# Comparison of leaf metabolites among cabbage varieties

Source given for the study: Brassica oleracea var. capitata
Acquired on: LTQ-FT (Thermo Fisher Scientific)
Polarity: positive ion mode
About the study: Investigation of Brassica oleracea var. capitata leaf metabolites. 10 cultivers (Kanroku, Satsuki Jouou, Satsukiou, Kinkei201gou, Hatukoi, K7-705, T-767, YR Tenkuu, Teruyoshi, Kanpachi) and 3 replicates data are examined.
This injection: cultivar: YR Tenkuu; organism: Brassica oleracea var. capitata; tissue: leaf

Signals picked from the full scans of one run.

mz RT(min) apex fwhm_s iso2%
320.112 23.00 3.1e4 11 -
869.271 23.00 1.8e4 21 -
224.185 23.00 1.7e4 15 -
308.000 23.00 1.3e4 88 -
811.440 23.00 1.0e4 19 -
376.020 23.00 8.3e3 21 -
381.028 23.00 7.2e3 15 -
1140.656 23.06 8.7e3 16 -
494.116 23.09 3.9e4 7 -
727.259 23.09 2.1e4 11 -
249.206 23.18 2.3e4 16 -
818.412 23.18 2.2e4 46 -
811.904 23.18 1.1e4 38 -
899.281 23.21 3.0e4 8 -
199.029 23.21 1.2e4 27 -
336.108 23.28 2.8e4 7 -
1285.403 23.31 2.7e4 7 -
532.183 23.31 2.4e4 7 -
1363.513 23.31 2.3e4 7 -
382.029 23.31 2.0e4 20 -
495.113 23.31 1.9e4 14 -
493.116 23.31 1.9e4 111 -
425.596 23.31 1.9e4 7 -
1123.613 23.31 7.3e3 9 -
1495.742 23.34 1.5e4 59 -
531.197 23.34 1.1e4 7 -
551.853 23.34 1.0e4 10 -
1102.621 23.34 8.4e3 156 -
944.381 23.37 3.8e4 12 -
469.338 23.37 9.7e3 16 -
540.593 23.37 8.8e3 64 -
198.185 23.37 8.5e3 25 -
353.126 23.41 2.8e4 10 -
336.104 23.41 2.4e4 12 -
713.135 23.41 2.4e4 8 -
1104.703 23.41 8.8e3 20 -
811.878 23.41 6.7e3 34 -
1101.736 23.44 8.2e3 14 -
224.185 23.47 2.2e4 29 -
195.087 23.47 1.1e4 40 -
1132.736 23.51 8.6e3 28 -
378.039 23.54 4.3e4 16 -
380.037 23.58 1.4e4 29 -
224.185 23.63 2.2e4 21 -
199.029 23.63 1.3e4 44 -
812.418 23.63 8.8e3 15 -
834.907 23.63 6.5e3 11 -
382.029 23.73 2.1e4 67 -
385.160 23.73 1.3e4 19 -
380.041 23.73 1.1e4 37 -
378.018 23.73 6.0e3 23 -
223.540 23.77 8.2e3 20 -
610.295 23.80 1.5e4 27 -
612.289 23.85 9.2e3 34 -
811.401 23.89 3.0e4 172 -
381.035 23.89 2.5e4 45 -
818.913 23.89 1.5e4 33 -
198.185 23.89 1.2e4 44 -
1124.601 23.89 8.1e3 22 -
309.997 23.92 1.2e4 41 -
359.748 23.95 1.1e4 17 -
541.281 23.99 1.9e4 36 -
142.097 23.99 8.7e3 11 -
531.156 23.99 6.9e3 11 -
811.877 24.02 7.5e3 58 -
1146.752 24.08 2.4e4 94 -
1118.764 24.08 1.1e4 163 -
772.250 24.11 1.2e4 11 -
551.852 24.14 1.6e4 65 -
540.592 24.14 8.2e3 24 -
142.097 24.14 8.1e3 21 -
474.233 24.21 2.3e4 7 -
380.037 24.21 1.7e4 40 -
810.348 24.21 6.7e3 22 -
249.206 24.30 1.7e4 9 -
539.629 24.30 1.6e4 50 -
381.035 24.34 3.0e4 27 -
308.000 24.34 1.5e4 29 -
309.997 24.34 9.1e3 22 -
1132.739 24.34 7.8e3 10 -
1119.764 24.34 7.1e3 22 -
391.284 24.37 7.7e3 19 -
224.185 24.40 1.9e4 22 -
359.750 24.40 1.2e4 13 -
727.363 24.40 1.1e4 56 -
377.046 24.40 7.1e3 18 -
195.087 24.44 1.0e4 54 -
834.406 24.47 9.4e3 24 -
269.809 24.52 1.1e4 27 -
657.264 24.56 9.6e3 20 -
539.608 24.59 1.2e4 18 -
811.902 24.59 1.1e4 33 -
249.205 24.63 1.5e4 27 -
469.339 24.63 1.1e4 152 -
143.118 24.66 9.8e3 22 -
611.264 24.66 6.4e3 38 -
224.185 24.70 1.9e4 21 -
540.595 24.70 8.3e3 31 -
539.618 24.75 1.5e4 52 -
266.235 24.75 5.8e3 9 -
382.028 24.78 2.0e4 14 -
1121.730 24.78 1.6e4 101 -
269.811 24.78 1.4e4 52 -
198.185 24.78 1.2e4 14 -
1119.768 24.82 5.8e3 14 -
381.035 24.85 3.0e4 25 -
142.097 24.85 1.1e4 32 -
811.878 24.89 9.0e3 44 -
359.753 24.92 1.5e4 27 -
309.997 24.98 1.1e4 29 -
810.954 24.98 8.5e3 82 -
610.273 25.01 2.1e4 111 -
142.097 25.04 8.7e3 27 -
391.284 25.08 8.5e3 19 -
540.927 25.08 7.3e3 21 -
640.286 25.08 7.2e3 21 -
810.436 25.11 2.1e4 539 -
610.305 25.11 1.0e4 141 -
379.043 25.11 8.9e3 24 -
308.000 25.15 1.7e4 29 -
978.263 25.23 3.4e4 11 -
610.210 25.23 1.3e4 25 -
198.185 25.23 1.1e4 66 -
811.439 25.27 7.9e3 67 -
726.325 25.30 5.9e3 11 -
381.035 25.33 2.8e4 28 -
382.029 25.37 2.3e4 53 -
635.270 25.42 1.3e4 9 -
540.592 25.42 9.1e3 51 -
377.047 25.42 8.9e3 24 -
249.206 25.45 2.1e4 56 -
611.300 25.45 6.1e3 32 -
611.264 25.49 7.8e3 42 -
143.118 25.56 1.3e4 66 -
207.159 25.59 1.3e4 17 -
381.026 25.59 5.5e3 42 -
610.212 25.64 4.3e4 11 -
224.185 25.64 1.8e4 15 -
199.029 25.67 1.5e4 16 -
195.087 25.67 9.4e3 99 -
249.206 25.70 1.9e4 24 -
610.273 25.70 1.8e4 13 -
380.036 25.70 1.6e4 24 -
381.035 25.77 2.6e4 22 -
541.281 25.77 1.9e4 22 -
239.211 25.77 7.9e3 46 -
1123.718 25.77 7.5e3 19 -
382.029 25.81 2.1e4 21 -
142.097 25.81 1.2e4 28 -
1103.621 25.81 3.8e3 16 -
811.439 25.86 9.1e3 56 -
540.604 25.89 1.0e4 59 -
811.877 25.89 7.1e3 19 -
540.928 25.89 7.1e3 24 -
551.852 25.93 2.2e4 19 -
309.997 25.93 1.4e4 105 -
810.452 25.93 1.1e4 74 -
533.065 25.96 2.7e4 6 -
224.185 25.96 1.8e4 36 -
249.201 25.96 6.4e3 21 -
495.114 26.00 1.9e4 64 -
249.206 26.03 1.5e4 11 -
611.277 26.03 6.6e3 18 -
612.288 26.08 1.0e4 38 -
812.417 26.12 1.0e4 23 -
1124.599 26.12 8.4e3 49 -
235.173 26.12 7.0e3 37 -
1147.756 26.19 1.6e4 25 -
811.918 26.22 3.7e4 18 -
541.281 26.22 2.9e4 23 -
381.035 26.22 2.9e4 21 -
143.118 26.26 1.2e4 13 -
545.943 26.26 8.7e3 23 -
540.928 26.26 7.2e3 25 -
469.339 26.31 7.6e3 19 -
266.236 26.31 7.1e3 13 -
241.074 26.38 8.2e3 23 -
810.346 26.38 5.9e3 21 -
249.206 26.41 1.9e4 22 -
811.903 26.41 1.4e4 79 -
613.211 26.41 1.1e4 8 -
609.234 26.41 7.6e3 74 -
381.035 26.45 2.9e4 16 -
207.159 26.48 1.2e4 11 -
811.877 26.48 7.3e3 25 -
380.038 26.53 1.3e4 38 -
249.206 26.57 1.8e4 9 -
142.097 26.60 1.2e4 16 -
1132.736 26.64 1.6e4 38 -
195.087 26.64 1.1e4 37 -
235.173 26.64 8.4e3 47 -
223.551 26.67 1.0e4 42 -
376.021 26.67 6.6e3 69 -
381.035 26.71 2.8e4 16 -
382.029 26.71 2.3e4 27 -
249.206 26.71 1.9e4 9 -
239.212 26.71 8.6e3 19 -
236.176 26.71 7.4e3 20 -
611.263 26.71 6.9e3 31 -
143.118 26.83 9.0e3 23 -
